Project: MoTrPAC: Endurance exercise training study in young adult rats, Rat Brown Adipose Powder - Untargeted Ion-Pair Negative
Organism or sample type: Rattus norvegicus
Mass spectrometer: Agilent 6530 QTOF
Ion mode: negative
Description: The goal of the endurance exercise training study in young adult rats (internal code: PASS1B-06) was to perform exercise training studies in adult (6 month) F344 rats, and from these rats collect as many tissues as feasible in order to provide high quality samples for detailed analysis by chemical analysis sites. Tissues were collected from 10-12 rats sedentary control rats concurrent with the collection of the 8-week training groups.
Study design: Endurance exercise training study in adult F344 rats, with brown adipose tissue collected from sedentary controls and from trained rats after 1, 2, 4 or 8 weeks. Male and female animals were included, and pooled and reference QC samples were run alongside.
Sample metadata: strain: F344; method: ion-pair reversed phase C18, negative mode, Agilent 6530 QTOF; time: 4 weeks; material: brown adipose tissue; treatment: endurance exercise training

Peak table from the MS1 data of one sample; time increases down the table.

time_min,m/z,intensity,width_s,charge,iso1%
15.77,411.252,9.8e3,5,1,27
15.77,543.341,7.7e3,6,1,37
15.77,565.288,3.7e3,6,-,-
15.77,495.139,2.3e3,26,-,-
15.77,387.287,2.2e3,5,-,-
15.78,621.335,1.1e4,6,-,-
15.78,389.309,7.7e3,65,-,-
15.78,481.312,4.3e3,8,-,-
15.78,852.610,3.0e3,5,1,54
15.78,540.366,2.9e3,7,1,34
15.78,450.298,2.7e3,5,-,-
15.78,805.440,2.4e3,5,-,-
15.80,1095.217,7.9e3,8,1,38
15.80,1180.196,7.0e3,8,1,36
15.80,1108.715,3.8e3,5,1,59
15.80,667.356,3.7e3,8,1,37
15.80,1193.692,2.4e3,5,1,71
15.82,313.169,2.9e3,41,-,-
15.83,472.244,2.3e3,7,-,-
15.85,952.402,9.9e3,6,1,50
15.85,415.308,3.8e3,5,-,-
15.85,974.383,2.4e3,5,1,74
15.87,996.742,1.1e4,21,1,10
15.87,1081.719,9.9e3,21,-,-
15.87,602.349,4.2e3,6,-,-
15.87,596.356,3.9e3,8,1,44
15.87,390.310,3.1e3,21,-,-
15.88,701.400,2.9e3,7,1,48
15.88,603.347,2.7e3,6,-,-
15.88,569.358,2.7e3,10,-,-
15.88,62.988,2.5e3,12,-,-
15.88,736.056,2.5e3,23,-,-
15.90,715.416,7.5e3,7,1,39
15.90,1166.696,6.9e3,21,-,-
15.90,316.921,6.8e3,24,-,-
15.90,610.373,4.7e3,8,1,57
15.90,712.439,2.5e3,5,1,41
15.90,1122.996,2.2e3,23,1,38
15.90,800.393,2.2e3,6,1,38
15.92,231.943,6.2e3,25,-,-
15.92,250.145,4.6e3,6,-,-
15.92,978.419,2.9e3,5,-,-
15.92,450.300,2.5e3,6,-,-
15.93,829.265,1.1e4,5,1,25
15.93,914.242,7.4e3,5,1,40
15.93,999.221,6.4e3,5,1,28
15.93,390.227,6.0e3,5,-,-
15.93,1084.199,5.5e3,5,1,30
15.93,1054.350,4.4e3,6,1,67
15.93,1169.175,4.2e3,6,1,39
15.95,486.380,8.9e3,7,1,30
15.95,990.176,8.4e3,4,1,20
15.95,489.356,5.7e3,6,1,24
15.95,494.300,5.2e3,83,-,-
15.95,1075.152,4.7e3,5,-,-
15.95,387.251,4.6e3,5,-,-
15.95,571.355,4.4e3,5,-,-
15.95,1160.131,3.7e3,4,-,-
15.95,161.093,3.4e3,6,-,-
15.95,352.246,2.7e3,120,1,36
15.95,205.083,2.6e3,6,-,-
15.97,905.198,8.5e3,4,1,31
15.97,970.670,5.3e3,4,1,56
15.98,1088.651,1.1e4,5,1,59
15.98,543.306,6.1e3,4,-,-
15.98,1173.628,6.0e3,5,1,46
15.98,961.626,6.0e3,4,1,52
15.98,1075.713,5.5e3,5,1,62
15.98,562.357,5.4e3,7,1,35
15.98,1097.696,3.2e3,6,1,57
15.98,647.291,2.5e3,5,-,-
15.98,828.613,2.2e3,8,1,51
16.00,437.267,5.3e3,7,1,31
16.00,835.549,4.5e3,7,-,-
16.00,500.263,3.4e3,9,-,-
16.00,415.307,3.2e3,4,1,34
16.00,820.518,2.2e3,11,1,41
16.02,508.341,1.1e4,6,1,27
16.02,568.363,6.7e3,5,1,34
16.02,749.358,4.2e3,8,1,38
16.02,752.332,3.8e3,10,1,44
16.02,1190.719,3.4e3,5,1,89
16.02,746.385,3.3e3,5,-,-
16.02,1187.742,2.2e3,5,-,-
16.03,578.366,4.9e3,9,1,34
16.03,834.532,3.2e3,13,-,-
16.03,848.548,2.6e3,10,-,-
16.05,355.264,5.2e3,6,1,32
16.05,309.280,2.6e3,8,-,-
16.07,863.575,9.9e3,6,1,49
16.07,293.248,3.6e3,4,-,-
16.07,620.327,2.2e3,9,-,-
16.08,419.241,1.0e4,8,1,22
16.08,506.325,4.6e3,6,1,33
16.08,1056.818,3.3e3,4,1,57
16.08,945.580,3.0e3,6,1,44
16.08,948.549,2.4e3,5,1,60
16.10,422.214,1.1e4,7,1,25
16.10,437.144,9.0e3,6,1,17
16.10,615.458,9.0e3,5,1,39
16.10,425.188,5.5e3,8,1,22
16.10,811.677,4.7e3,5,1,59
16.10,618.433,4.4e3,6,1,36
16.10,504.217,2.5e3,7,-,-
16.12,1180.195,9.8e3,13,1,37
16.12,608.393,3.9e3,6,-,-
16.12,630.388,2.6e3,6,1,33
16.13,611.369,7.5e3,6,-,-
16.13,549.344,4.0e3,5,1,44
16.13,612.359,3.1e3,6,-,-
16.17,537.489,7.6e3,5,1,29
16.17,559.471,4.8e3,6,1,37
16.17,214.181,2.2e3,28,-,-
16.18,854.627,2.5e3,5,1,58
16.20,416.242,9.5e3,5,1,27
16.20,413.267,6.0e3,6,-,-
16.20,889.589,2.6e3,7,1,66
16.22,445.255,1.1e4,7,1,32
16.22,451.204,8.1e3,7,1,29
16.22,611.544,5.0e3,7,1,57
16.22,494.307,4.9e3,6,-,-
16.22,533.208,3.2e3,7,-,-
16.22,886.612,3.0e3,7,1,46
16.22,939.740,2.6e3,4,1,66
16.23,463.160,1.1e4,7,1,24
16.23,670.464,8.6e3,5,1,41
16.23,889.725,5.7e3,5,1,59
16.23,530.233,3.0e3,7,-,-
16.23,752.466,2.5e3,5,-,-
16.25,536.181,2.7e3,6,-,-
16.27,460.186,3.0e3,8,-,-
16.27,818.627,2.3e3,7,1,42
16.28,684.345,2.4e3,7,-,-
16.30,804.225,5.2e3,6,1,29
16.30,596.393,5.1e3,8,1,41
16.30,974.180,3.4e3,7,1,39
16.30,1144.133,3.0e3,6,-,-
16.30,495.302,2.3e3,75,-,-
16.32,549.292,9.2e3,6,1,24
16.32,634.270,7.7e3,6,1,30
16.32,719.247,7.1e3,6,1,27
16.32,889.201,3.7e3,6,1,36
16.32,1059.158,2.4e3,7,-,-
16.33,373.296,6.0e3,5,1,23
16.37,410.162,4.1e3,42,-,-
16.37,351.252,3.5e3,5,-,-
16.37,569.357,3.4e3,5,1,44
16.37,354.226,2.8e3,6,1,31
16.38,953.041,3.5e3,68,-,-
16.40,494.324,3.5e3,10,-,-
16.40,651.079,3.3e3,37,-,-
16.40,492.320,2.9e3,14,-,-
16.42,623.351,9.0e3,6,1,39
16.42,391.292,2.6e3,9,-,-
16.43,762.538,5.3e3,9,-,-
16.43,1039.232,2.3e3,18,-,-
16.43,604.368,2.2e3,5,-,-
16.45,443.248,3.4e3,8,-,-
16.45,386.328,2.8e3,6,-,-
16.47,392.243,6.3e3,6,1,22
16.47,389.269,5.8e3,6,1,28
16.47,399.319,3.8e3,5,1,24
16.47,684.347,2.7e3,7,1,47
16.48,357.280,3.7e3,8,1,21
16.48,467.287,3.4e3,8,-,-
16.50,868.064,3.8e3,43,-,-
16.51,1038.019,3.5e3,67,-,-
16.51,867.536,2.8e3,12,-,-
16.53,354.227,3.2e3,7,-,-
16.55,1166.697,1.0e4,41,-,-
16.55,351.252,4.0e3,6,-,-
16.55,417.323,2.4e3,5,-,-
16.58,980.435,3.6e3,7,1,49
16.60,852.543,3.7e3,27,1,36
16.60,495.140,2.4e3,66,-,-
16.61,748.486,3.2e3,10,1,46
16.63,459.330,3.2e3,8,1,48
16.63,571.373,2.9e3,8,1,37
16.65,821.034,2.6e3,56,-,-
16.66,572.312,3.3e3,8,-,-
16.76,417.323,9.2e3,6,1,30
16.76,848.519,4.4e3,14,-,-
16.76,415.324,2.3e3,10,-,-
16.81,544.280,6.0e3,47,-,-
16.81,590.392,2.4e3,11,1,30
16.83,333.279,4.4e3,7,1,34
16.83,848.561,2.8e3,14,-,-
16.85,721.314,1.0e4,6,1,36
16.85,806.291,7.0e3,5,1,38
16.85,891.267,5.0e3,6,1,38
16.85,976.246,4.1e3,7,1,34
16.85,368.241,3.0e3,8,-,-
16.85,1146.203,2.5e3,7,1,50
16.86,1061.224,3.6e3,7,1,41
16.86,365.268,3.1e3,7,1,38
16.86,602.363,2.5e3,9,-,-
16.86,633.362,2.5e3,6,1,45
16.90,580.382,4.9e3,10,1,36
16.93,577.374,7.8e3,7,1,40
16.93,613.383,5.1e3,8,-,-
16.93,662.352,2.4e3,7,-,-
16.93,610.408,2.3e3,9,-,-
16.95,484.277,3.7e3,8,1,38
16.95,606.397,2.8e3,10,1,54
16.98,481.123,2.8e3,8,-,-
17.01,626.548,2.6e3,29,-,-
17.05,359.296,3.8e3,6,-,-
17.05,462.200,2.3e3,8,-,-
17.05,945.489,2.3e3,5,-,-
17.06,985.831,1.1e4,7,1,60
17.06,447.270,9.8e3,8,1,28
17.06,923.507,9.5e3,6,1,42
17.06,465.175,8.2e3,7,1,22
17.06,671.520,7.6e3,5,1,49
17.06,674.496,5.1e3,5,1,47
17.06,895.771,4.9e3,5,1,54
17.06,535.223,2.7e3,7,-,-
17.08,453.220,6.6e3,7,-,-
17.08,613.560,5.3e3,8,1,43
17.08,983.817,4.1e3,7,1,59
17.08,1029.874,3.4e3,8,1,79
17.08,532.248,2.8e3,7,-,-
17.08,529.273,2.4e3,8,-,-
17.11,63.993,4.8e3,91,-,-
17.11,1011.858,4.1e3,13,1,74
17.15,593.552,5.7e3,6,1,40
17.15,615.535,5.5e3,6,1,43
17.15,572.313,3.5e3,8,1,52
17.18,977.912,1.0e4,7,1,82
17.18,619.568,4.7e3,5,1,36
17.18,491.192,2.4e3,6,-,-
17.18,476.262,2.4e3,7,-,-
17.18,833.529,2.4e3,10,1,60
17.20,1019.591,1.0e4,12,1,42
17.20,819.637,9.7e3,8,-,-
17.20,932.589,5.2e3,7,-,-
17.21,668.405,2.2e3,8,-,-
17.23,383.316,3.0e3,6,-,-
17.26,409.311,9.2e3,6,1,32
17.26,729.646,7.3e3,14,-,-
17.26,729.597,5.2e3,14,-,-
17.30,945.491,3.5e3,6,-,-
17.31,684.396,8.1e3,6,1,41
17.31,463.289,7.7e3,7,1,49
17.31,606.380,6.9e3,6,1,57
17.31,446.331,3.4e3,6,1,38
17.31,1103.454,2.7e3,48,-,-
17.33,621.400,5.8e3,6,1,37
17.33,373.311,2.6e3,6,-,-
17.33,781.562,2.5e3,17,-,-
17.35,313.169,2.9e3,87,-,-
17.38,472.345,5.7e3,7,1,27
17.38,401.327,2.7e3,5,-,-
17.40,774.531,2.4e3,9,-,-
